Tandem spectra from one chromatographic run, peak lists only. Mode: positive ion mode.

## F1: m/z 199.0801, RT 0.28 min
large [15-100%]: m/z 74.097, 84.960, 125.986, 143.997
small [0-15%]: m/z 100.076, 102.970, 116.962, 134.972, 138.028, 154.957, 157.988, 163.963, 167.013, 176.981

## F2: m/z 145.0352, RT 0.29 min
large [15-100%]: m/z 72.937, 84.960, 90.948, 113.964, 121.966, 122.019
small [0-15%]: m/z 56.943, 62.929, 71.952, 97.008, 102.970, 103.955, 104.009, 104.963, 108.958, 125.986, 127.979, 130.967, 131.974, 136.035, 145.035

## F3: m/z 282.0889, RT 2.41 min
large [15-100%]: m/z 108.044, 124.087, 158.007, 206.039, 282.090
small [0-15%]: m/z 68.050, 92.049, 109.048, 122.071, 125.091, 157.015, 159.010, 188.028, 204.044, 205.047, 207.043, 213.113

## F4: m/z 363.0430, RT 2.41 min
large [15-100%]: m/z 208.038, 335.048, 353.059, 363.044
small [0-15%]: m/z 71.952, 87.970, 173.091, 180.044, 184.876, 199.772, 226.050, 323.053, 336.051, 353.697

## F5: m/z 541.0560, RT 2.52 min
large [15-100%]: m/z 108.044, 156.011, 271.032
small [0-15%]: m/z 68.050, 116.028

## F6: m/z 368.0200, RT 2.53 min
large [15-100%]: m/z 326.988, 345.000, 363.010
small [0-15%]: m/z 58.995, 272.002, 290.011, 350.007, 368.017

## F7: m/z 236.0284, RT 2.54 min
large [15-100%]: m/z 156.011, 171.985, 182.009, 189.996, 208.007, 213.012
small [0-15%]: m/z 56.965, 71.952, 93.057, 108.045, 141.022, 150.028, 153.975, 173.004, 195.001, 205.025, 231.022, 236.028

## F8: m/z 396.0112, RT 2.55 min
large [15-100%]: m/z 326.989, 345.000, 363.011, 368.015
small [0-15%]: m/z 126.152, 159.064, 165.900, 272.001, 275.026, 276.195, 308.980, 346.002, 359.018

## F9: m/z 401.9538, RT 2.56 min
large [15-100%]: m/z 93.057, 108.044, 156.011, 378.938
small [0-15%]: m/z 140.016, 163.922, 300.829

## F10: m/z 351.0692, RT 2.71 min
large [15-100%]: m/z 205.084, 351.069

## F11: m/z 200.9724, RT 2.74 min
large [15-100%]: m/z 55.935, 72.938, 88.969, 102.948, 125.962, 128.951, 131.974, 135.945, 137.964, 146.961, 153.958, 155.975, 158.961, 159.946, 169.978, 176.981, 177.956, 178.991, 200.972
small [0-15%]: m/z 76.928, 84.938, 90.948, 107.951, 113.964, 117.960, 159.969, 177.980, 187.963

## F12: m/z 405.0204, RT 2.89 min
large [15-100%]: m/z 340.978, 358.989, 377.000, 382.006
small [0-15%]: m/z 359.991

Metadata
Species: Mus musculus
Mass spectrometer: Q Exactive
Study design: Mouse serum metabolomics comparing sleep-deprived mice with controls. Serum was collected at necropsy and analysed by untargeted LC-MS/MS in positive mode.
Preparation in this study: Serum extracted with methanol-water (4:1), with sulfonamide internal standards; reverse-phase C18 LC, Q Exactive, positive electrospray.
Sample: method: C18 reverse phase, positive mode, Q Exactive; material: serum; strain: C57BL/6N; extract: methanol-water (4:1)
Project: ONR Primary - plasma
